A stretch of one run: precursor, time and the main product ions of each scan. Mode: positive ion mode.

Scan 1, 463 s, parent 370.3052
{"data": [[177.114, 31], [194.130, 22], [208.133, 21], [216.052, 26], [220.115, 20], [227.059, 19], [234.151, 23], [241.123, 26], [258.200, 31], [269.086, 26], [282.214, 19], [284.891, 51], [292.123, 20], [294.174, 32], [296.076, 20], [307.289, 89], [311.124, 46], [312.264, 144], [316.222, 34], [325.261, 371], [326.061, 32], [328.126, 53], [332.193, 36], [334.277, 999], [335.196, 40], [338.248, 20], [352.265, 212], [353.251, 187]]}

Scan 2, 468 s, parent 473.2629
{"data": [[233.185, 99], [267.122, 42], [287.314, 41], [319.265, 39], [341.306, 51], [342.396, 34], [347.163, 46], [356.983, 37], [360.261, 57], [361.238, 46], [365.122, 36], [375.267, 46], [383.267, 39], [388.806, 36], [392.291, 62], [409.292, 54], [410.246, 101], [413.204, 36], [414.890, 196], [417.203, 118], [420.412, 38], [428.400, 171], [429.164, 48], [437.259, 75], [441.373, 33], [443.044, 33], [455.346, 999], [456.142, 238]]}

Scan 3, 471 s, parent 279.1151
{"data": [[129.104, 23], [137.113, 95], [145.002, 26], [148.008, 54], [149.039, 59], [151.055, 56], [152.177, 30], [163.056, 42], [165.119, 22], [167.092, 45], [173.062, 27], [179.138, 43], [183.145, 29], [191.135, 34], [194.859, 68], [205.049, 134], [208.120, 77], [209.056, 66], [215.259, 27], [219.178, 61], [221.125, 45], [223.187, 98], [233.212, 40], [241.209, 34], [243.222, 136], [244.161, 135], [261.164, 999], [262.074, 741]]}

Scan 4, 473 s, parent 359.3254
{"data": [[185.149, 35], [210.174, 31], [211.180, 10], [240.172, 407], [274.951, 11], [276.063, 14], [277.272, 21], [278.194, 82], [278.835, 11], [294.221, 22], [296.201, 318], [298.942, 11], [301.234, 11], [312.155, 14], [314.232, 999], [315.987, 22], [341.285, 181], [342.181, 93]]}

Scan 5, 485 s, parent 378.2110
{"data": [[136.003, 34], [143.875, 32], [207.240, 56], [222.053, 58], [223.189, 90], [224.095, 200], [232.965, 162], [239.135, 46], [242.022, 68], [249.122, 235], [250.066, 86], [251.049, 349], [262.049, 94], [265.237, 71], [266.982, 46], [280.095, 174], [289.170, 30], [292.784, 251], [295.159, 177], [322.159, 69], [333.295, 164], [336.323, 92], [343.168, 55], [346.152, 186], [350.425, 78], [360.234, 999], [361.188, 280], [361.973, 38]]}

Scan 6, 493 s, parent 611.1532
{"data": [[221.096, 25], [281.053, 29], [282.097, 17], [355.030, 357], [356.034, 563], [357.233, 11], [371.035, 23], [372.091, 44], [422.962, 14], [426.403, 33], [461.227, 18], [490.269, 12], [498.992, 33], [525.735, 26], [548.279, 12], [551.023, 28], [553.151, 10], [555.056, 999], [556.178, 14], [563.393, 11], [567.061, 15], [575.386, 12], [578.248, 51], [581.172, 17], [593.379, 30], [594.258, 42], [595.180, 11], [602.569, 11]]}

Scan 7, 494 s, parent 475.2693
{"data": [[125.058, 38], [153.171, 52], [207.945, 33], [223.088, 54], [303.078, 76], [311.169, 39], [356.929, 39], [358.968, 63], [364.046, 35], [377.219, 40], [379.163, 38], [389.861, 92], [390.923, 45], [392.352, 66], [393.005, 43], [394.279, 34], [401.484, 63], [402.318, 36], [412.337, 120], [415.080, 202], [416.285, 82], [429.690, 146], [430.424, 131], [432.267, 38], [439.952, 77], [457.233, 999], [458.224, 350], [466.359, 65]]}

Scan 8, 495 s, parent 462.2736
{"data": [[119.049, 16], [283.113, 20], [296.125, 13], [297.184, 18], [377.017, 15], [399.314, 32], [416.247, 128], [417.232, 999], [417.986, 16], [430.267, 14], [444.279, 53], [445.091, 119]]}

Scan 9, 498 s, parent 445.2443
{"data": [[177.958, 41], [205.986, 451], [221.088, 89], [233.054, 38], [237.078, 56], [240.258, 70], [263.260, 46], [285.207, 50], [294.209, 37], [307.312, 371], [319.262, 32], [341.086, 40], [343.122, 90], [359.940, 52], [382.414, 59], [383.384, 37], [384.996, 57], [387.001, 140], [399.232, 51], [400.347, 171], [401.374, 45], [413.245, 796], [415.341, 30], [427.181, 999], [428.279, 328], [429.047, 507], [436.674, 71], [445.242, 537]]}

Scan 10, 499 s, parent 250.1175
{"data": [[81.030, 297], [127.103, 13], [141.999, 43], [169.999, 999], [182.018, 16], [207.979, 146], [232.036, 21]]}

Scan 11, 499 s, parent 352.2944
{"data": [[90.914, 105], [96.984, 82], [107.982, 93], [121.088, 138], [128.954, 378], [149.188, 90], [159.064, 176], [183.081, 89], [270.242, 230], [282.159, 152], [322.803, 87], [334.175, 999]]}

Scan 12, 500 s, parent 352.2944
{"data": [[97.115, 29], [111.022, 26], [155.176, 37], [159.103, 23], [171.186, 24], [182.129, 27], [195.095, 41], [212.183, 37], [225.189, 63], [226.048, 155], [233.003, 23], [238.178, 55], [240.053, 33], [248.146, 28], [270.297, 60], [275.186, 161], [278.279, 66], [282.259, 65], [285.113, 22], [289.166, 40], [296.221, 28], [307.299, 101], [308.847, 30], [316.285, 44], [317.370, 28], [334.173, 999], [335.162, 305], [352.291, 228]]}

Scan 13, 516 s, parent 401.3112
{"data": [[109.101, 209], [128.953, 523], [175.110, 435], [179.061, 269], [206.073, 356], [233.083, 613], [268.056, 242], [318.123, 473], [365.318, 551], [383.330, 999], [384.168, 688]]}

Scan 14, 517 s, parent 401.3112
{"data": [[147.050, 46], [177.102, 42], [195.071, 90], [197.123, 60], [207.096, 66], [227.030, 64], [233.003, 170], [236.044, 103], [249.259, 48], [250.119, 52], [268.143, 122], [275.285, 51], [278.135, 67], [316.219, 255], [318.158, 119], [318.861, 50], [324.944, 55], [338.290, 48], [341.156, 82], [343.015, 85], [353.310, 44], [356.336, 136], [357.074, 75], [360.155, 40], [365.257, 288], [371.443, 49], [383.229, 999], [384.261, 396]]}

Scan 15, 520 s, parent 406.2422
{"data": [[118.988, 57], [173.211, 52], [208.033, 77], [230.112, 45], [234.067, 45], [265.151, 60], [276.206, 129], [308.218, 68], [321.149, 59], [322.266, 45], [323.237, 365], [324.254, 77], [325.108, 61], [334.013, 60], [343.094, 124], [347.344, 54], [348.108, 50], [349.365, 45], [351.092, 267], [359.268, 70], [360.320, 62], [361.193, 165], [364.065, 46], [370.414, 43], [372.216, 103], [374.322, 73], [388.148, 605], [389.232, 999]]}

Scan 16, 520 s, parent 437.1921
{"data": [[98.984, 644], [109.101, 34], [128.954, 60], [150.020, 19], [163.844, 24], [172.090, 22], [210.949, 102], [212.947, 76], [437.193, 999]]}

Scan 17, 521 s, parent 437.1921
{"data": [[212.953, 106], [227.282, 52], [269.220, 80], [309.129, 74], [322.904, 785], [323.967, 59], [324.990, 999], [327.153, 315], [352.156, 62], [354.409, 133], [369.100, 48], [373.377, 59], [377.080, 161], [378.176, 85], [379.155, 201], [380.452, 65], [381.415, 62], [384.242, 63], [391.218, 180], [392.225, 550], [392.958, 113], [394.245, 111], [405.374, 256], [409.257, 105], [418.721, 155], [419.344, 802], [420.238, 147], [428.847, 76]]}

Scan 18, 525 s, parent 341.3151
{"data": [[95.085, 20], [128.953, 111], [138.010, 15], [170.096, 43], [179.062, 58], [206.072, 254], [233.083, 22], [234.917, 19], [240.033, 18], [258.044, 999], [280.065, 19], [287.130, 62], [323.107, 239], [324.091, 77]]}

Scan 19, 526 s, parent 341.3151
{"data": [[84.093, 112], [119.085, 39], [121.091, 31], [135.119, 40], [137.009, 27], [148.916, 24], [151.107, 33], [170.083, 62], [197.020, 26], [206.032, 131], [229.220, 28], [233.138, 48], [258.017, 999], [261.186, 34], [271.249, 38], [278.309, 51], [283.214, 30], [285.272, 40], [287.198, 85], [288.095, 42], [294.366, 27], [297.100, 26], [299.359, 38], [305.124, 44], [309.276, 56], [321.887, 36], [323.102, 854], [324.165, 359]]}

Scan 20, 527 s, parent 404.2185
{"data": [[125.015, 20], [128.954, 22], [140.026, 87], [170.096, 87], [171.103, 14], [180.138, 24], [182.153, 76], [199.180, 49], [206.073, 318], [207.079, 20], [221.110, 140], [222.114, 16], [265.227, 109], [304.145, 107], [321.172, 999], [351.243, 11], [370.192, 176], [386.144, 34], [387.218, 449]]}

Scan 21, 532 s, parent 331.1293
{"data": [[83.112, 62], [101.070, 34], [174.942, 741], [175.788, 16], [180.994, 77], [227.046, 123], [231.021, 484], [243.235, 17], [275.028, 999], [283.113, 18], [301.122, 23], [313.306, 18]]}

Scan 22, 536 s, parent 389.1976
{"data": [[101.060, 13], [175.015, 51], [176.018, 36], [177.019, 36], [231.077, 18], [232.081, 24], [233.083, 40], [276.071, 31], [277.072, 57], [306.125, 13], [331.129, 34], [332.133, 325], [333.135, 999], [371.189, 14], [389.198, 270]]}

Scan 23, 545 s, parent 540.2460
{"data": [[108.045, 11], [128.953, 22], [179.047, 22], [181.025, 39], [195.041, 77], [201.101, 23], [209.057, 24], [227.200, 26], [283.108, 35], [313.119, 127], [369.182, 309], [373.013, 10], [383.064, 13], [439.127, 576], [477.120, 25], [479.212, 17], [495.190, 999]]}

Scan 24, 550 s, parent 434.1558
{"data": [[148.036, 11], [210.929, 18], [215.048, 39], [216.063, 85], [223.056, 36], [223.999, 60], [226.860, 17], [244.942, 106], [245.912, 40], [272.273, 26], [279.155, 89], [280.041, 253], [280.891, 11], [320.939, 210], [321.959, 269], [322.874, 121], [323.987, 36], [324.892, 25], [336.207, 75], [371.220, 17], [377.069, 265], [378.040, 766], [380.346, 22], [388.162, 188], [389.169, 999], [389.854, 36], [398.276, 59], [416.393, 77]]}

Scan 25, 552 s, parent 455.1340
{"data": [[98.041, 37], [109.020, 42], [128.953, 83], [172.018, 42], [220.171, 38], [221.110, 130], [222.113, 50], [254.846, 46], [264.834, 40], [290.976, 47], [358.710, 44], [405.084, 39], [455.135, 999]]}

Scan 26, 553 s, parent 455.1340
{"data": [[233.130, 36], [237.112, 50], [241.117, 87], [269.005, 57], [300.291, 50], [312.037, 59], [340.376, 38], [352.907, 34], [365.157, 42], [369.957, 83], [372.166, 37], [372.890, 34], [375.286, 157], [380.315, 42], [385.229, 64], [391.351, 212], [395.208, 137], [397.430, 94], [399.127, 52], [409.323, 446], [410.938, 217], [413.266, 38], [422.334, 37], [425.304, 41], [426.305, 39], [437.218, 999], [438.234, 93], [439.144, 113]]}

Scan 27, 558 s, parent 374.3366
{"data": [[119.085, 112], [128.953, 147], [145.034, 52], [200.142, 73], [206.073, 91], [207.076, 134], [214.159, 116], [228.176, 60], [230.943, 46], [233.084, 54], [247.110, 49], [255.232, 181], [282.281, 52], [289.102, 48], [291.132, 103], [297.697, 64], [351.235, 47], [357.180, 231], [374.341, 999]]}

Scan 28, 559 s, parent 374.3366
{"data": [[96.977, 54], [123.015, 95], [130.077, 173], [187.139, 471], [203.099, 238], [207.184, 91], [208.167, 182], [214.262, 520], [224.957, 160], [234.128, 365], [239.170, 57], [255.224, 619], [262.135, 188], [289.186, 239], [290.044, 210], [291.051, 240], [311.186, 643], [314.196, 259], [316.241, 78], [318.131, 123], [328.033, 71], [330.023, 390], [331.353, 108], [332.224, 246], [340.021, 102], [345.953, 175], [356.233, 745], [357.206, 999]]}

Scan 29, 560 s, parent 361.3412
{"data": [[149.037, 75], [206.253, 83], [207.049, 73], [211.089, 63], [212.950, 90], [220.214, 57], [235.099, 174], [247.009, 64], [248.080, 65], [263.264, 112], [275.907, 77], [278.234, 287], [287.269, 73], [289.143, 207], [292.003, 74], [301.280, 66], [303.076, 61], [305.189, 108], [316.210, 571], [317.050, 116], [325.120, 62], [326.202, 93], [329.046, 282], [330.286, 71], [334.875, 62], [343.185, 999], [344.148, 232], [359.197, 106]]}

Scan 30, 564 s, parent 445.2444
{"data": [[184.094, 39], [217.180, 64], [271.298, 112], [279.002, 34], [290.997, 137], [304.100, 63], [328.200, 81], [340.978, 118], [360.296, 295], [382.307, 167], [389.066, 109], [399.300, 66], [400.298, 218], [409.469, 67], [413.277, 34], [427.394, 368], [428.184, 292], [429.063, 999]]}

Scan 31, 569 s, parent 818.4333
{"data": [[247.208, 84], [280.210, 57], [382.118, 93], [465.290, 95], [492.337, 94], [506.111, 77], [536.359, 73], [632.499, 130], [633.583, 999], [638.917, 54], [644.253, 38], [677.600, 45], [704.494, 67], [708.014, 122], [720.403, 202], [724.173, 108], [729.823, 81], [731.508, 207], [732.511, 56], [736.131, 111], [754.448, 71], [757.921, 40], [760.359, 285], [765.437, 79], [773.633, 181], [783.385, 55], [800.328, 238], [801.446, 172]]}

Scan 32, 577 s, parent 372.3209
{"data": [[101.061, 129], [111.044, 425], [128.953, 433], [129.055, 328], [133.085, 164], [133.865, 125], [165.952, 130], [217.808, 174], [246.805, 139], [260.883, 215], [327.079, 339], [333.757, 168], [336.250, 999], [356.065, 203], [356.176, 269], [368.390, 124]]}

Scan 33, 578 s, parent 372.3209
{"data": [[111.066, 33], [129.066, 119], [130.028, 67], [147.107, 165], [148.008, 44], [229.009, 29], [241.011, 122], [242.162, 193], [259.279, 279], [260.149, 563], [269.179, 40], [286.873, 66], [288.031, 37], [291.299, 143], [309.214, 352], [312.388, 62], [313.195, 23], [315.153, 42], [316.246, 80], [326.204, 30], [327.151, 999], [327.903, 28], [329.299, 46], [330.105, 26], [336.297, 201], [354.111, 247], [355.228, 262], [356.174, 348]]}

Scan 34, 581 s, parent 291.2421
{"data": [[137.046, 74], [151.098, 145], [153.024, 64], [159.040, 79], [164.954, 45], [170.095, 122], [179.120, 93], [181.040, 44], [192.218, 73], [193.040, 61], [203.258, 42], [206.067, 576], [208.024, 470], [217.214, 254], [221.089, 177], [231.157, 72], [232.230, 42], [235.003, 188], [242.305, 77], [245.259, 190], [246.172, 100], [247.220, 59], [247.920, 59], [249.210, 134], [256.210, 103], [263.271, 190], [273.197, 655], [274.179, 999]]}

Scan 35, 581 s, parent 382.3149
{"data": [[103.075, 999], [111.880, 37], [113.097, 70], [124.149, 36], [128.953, 62], [136.857, 40], [151.061, 30], [218.042, 133], [246.961, 90], [269.977, 308], [287.317, 40], [291.709, 36], [334.239, 40], [341.039, 62], [364.333, 79], [371.162, 39], [382.312, 84]]}

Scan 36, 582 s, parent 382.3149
{"data": [[103.081, 999], [119.136, 39], [172.200, 26], [173.150, 40], [175.061, 758], [176.162, 25], [197.236, 20], [218.109, 90], [225.196, 35], [226.088, 24], [239.160, 29], [248.216, 20], [251.251, 27], [268.858, 21], [270.022, 79], [284.259, 42], [296.972, 34], [321.163, 22], [322.143, 30], [324.907, 17], [337.269, 266], [338.106, 16], [340.288, 63], [341.046, 33], [346.235, 19], [350.352, 22], [364.226, 337], [365.323, 119]]}

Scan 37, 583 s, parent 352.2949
{"data": [[95.903, 220], [119.910, 221], [128.953, 999], [152.068, 322], [159.066, 332], [192.898, 266], [225.090, 247], [270.242, 685], [277.213, 404], [315.092, 267], [335.291, 573]]}

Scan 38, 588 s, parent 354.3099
{"data": [[103.044, 934], [163.133, 11], [175.050, 999], [267.093, 25], [291.271, 11], [309.323, 28], [336.256, 106], [337.188, 500]]}

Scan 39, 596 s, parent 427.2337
{"data": [[95.094, 35], [101.059, 462], [111.044, 999], [128.955, 38], [129.054, 469], [132.034, 31], [147.066, 46], [172.205, 35], [202.157, 31], [253.977, 32], [298.141, 38], [325.158, 39], [368.749, 39], [381.868, 37], [409.230, 77], [416.775, 32]]}

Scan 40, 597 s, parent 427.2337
{"data": [[110.965, 44], [128.962, 138], [141.109, 22], [269.130, 999], [287.178, 226], [315.312, 19], [342.301, 15], [381.379, 14], [382.318, 18], [408.490, 12], [409.232, 86], [410.334, 21]]}

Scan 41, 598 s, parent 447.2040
{"data": [[141.107, 55], [289.234, 80], [297.161, 25], [307.225, 34], [335.155, 29], [353.188, 730], [362.232, 14], [391.141, 999], [392.140, 11], [412.443, 11], [415.323, 17], [429.277, 124], [430.763, 71]]}

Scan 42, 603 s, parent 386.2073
{"data": [[185.060, 97], [199.113, 38], [202.902, 23], [209.114, 12], [210.079, 10], [240.033, 21], [250.173, 14], [267.189, 16], [293.192, 65], [294.129, 11], [295.058, 12], [302.103, 12], [306.198, 14], [323.269, 55], [326.040, 29], [327.129, 12], [341.159, 999], [342.323, 17], [350.222, 20], [351.140, 14], [354.078, 16], [368.339, 145], [369.151, 597]]}

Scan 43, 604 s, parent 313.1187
{"data": [[83.057, 315], [91.093, 51], [149.050, 79], [157.106, 14], [165.142, 16], [175.049, 306], [183.089, 86], [201.156, 29], [205.031, 376], [227.043, 49], [228.193, 23], [231.181, 27], [237.038, 12], [239.201, 115], [241.242, 58], [242.215, 12], [249.192, 22], [253.310, 72], [255.101, 17], [257.028, 999], [267.201, 46], [268.170, 60], [271.226, 24], [277.172, 15], [278.288, 28], [283.151, 54], [295.184, 363], [296.214, 346]]}

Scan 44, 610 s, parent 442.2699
{"data": [[146.015, 84], [226.025, 89], [235.095, 70], [242.231, 87], [269.194, 172], [272.066, 76], [284.116, 369], [300.280, 115], [301.216, 78], [313.183, 81], [323.392, 130], [340.305, 98], [342.298, 136], [351.800, 84], [357.235, 381], [367.360, 128], [370.133, 78], [379.195, 649], [382.260, 96], [386.242, 177], [396.218, 84], [397.210, 607], [400.864, 129], [407.306, 83], [422.379, 75], [424.292, 999], [425.323, 639], [433.785, 104]]}

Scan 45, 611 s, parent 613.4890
{"data": [[103.120, 49], [124.937, 95], [128.954, 80], [216.081, 49], [260.963, 56], [274.910, 171], [278.236, 61], [300.216, 153], [318.227, 365], [357.065, 147], [358.064, 172], [358.157, 65], [362.204, 54], [477.509, 59], [509.202, 142], [527.212, 999], [543.894, 54], [553.548, 52], [567.314, 48], [577.458, 364], [595.458, 77]]}

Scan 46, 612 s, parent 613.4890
{"data": [[223.065, 76], [239.260, 43], [263.084, 40], [278.304, 46], [282.105, 40], [318.184, 130], [355.044, 252], [356.085, 534], [357.117, 689], [357.994, 481], [371.178, 54], [373.130, 86], [509.359, 112], [527.248, 295], [528.396, 104], [532.252, 46], [550.239, 60], [553.239, 111], [555.265, 43], [557.369, 81], [560.529, 46], [568.647, 80], [577.491, 849], [580.355, 48], [586.666, 47], [595.437, 999], [596.234, 292], [611.601, 43]]}

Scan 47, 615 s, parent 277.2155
{"data": [[110.983, 52], [131.000, 68], [136.122, 147], [137.042, 86], [148.933, 47], [150.999, 75], [158.054, 149], [163.145, 178], [165.074, 358], [175.196, 229], [177.033, 89], [179.008, 217], [217.205, 218], [221.240, 218], [231.050, 116], [240.799, 148], [247.170, 142], [259.252, 999], [260.930, 400]]}

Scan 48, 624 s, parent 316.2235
{"data": [[97.096, 117], [155.089, 78], [175.013, 80], [207.102, 87], [208.167, 84], [216.048, 96], [218.087, 73], [232.232, 299], [251.148, 76], [260.137, 128], [261.105, 170], [263.300, 110], [270.308, 529], [271.097, 228], [283.284, 141], [298.234, 999], [299.228, 742], [313.207, 79]]}

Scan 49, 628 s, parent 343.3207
{"data": [[109.944, 164], [156.839, 169], [233.236, 149], [233.243, 149], [243.097, 233], [254.994, 187], [280.239, 204], [304.883, 180], [325.212, 999], [339.907, 142]]}

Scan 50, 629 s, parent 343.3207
{"data": [[119.112, 29], [127.971, 51], [143.103, 22], [191.195, 29], [203.053, 18], [223.092, 26], [224.754, 23], [231.115, 47], [240.016, 27], [247.038, 16], [255.240, 18], [259.252, 21], [261.188, 18], [278.204, 108], [279.333, 172], [280.315, 411], [284.121, 36], [284.907, 39], [292.154, 30], [294.255, 20], [296.187, 41], [298.057, 262], [298.871, 19], [309.251, 31], [311.157, 43], [323.278, 34], [325.198, 999], [326.136, 127]]}

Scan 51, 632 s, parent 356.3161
{"data": [[125.096, 999], [135.108, 52], [135.112, 51], [141.057, 85], [144.930, 59], [179.071, 56], [212.168, 66], [217.192, 67], [250.073, 67], [265.992, 59], [269.128, 212], [270.133, 733], [274.110, 151], [285.008, 120], [286.009, 245], [287.007, 128], [299.129, 156]]}

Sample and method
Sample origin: Mus musculus
Instrument: LTQ Orbitrap Velos
This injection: treatment: mock (PBS); time: 1 days; strain: C57BL/6J; extract: MPLEx chloroform/methanol, lipid phase; method: LC-MS/MS lipidomics, positive mode, C18 150 mm; material: brain cortex
Study: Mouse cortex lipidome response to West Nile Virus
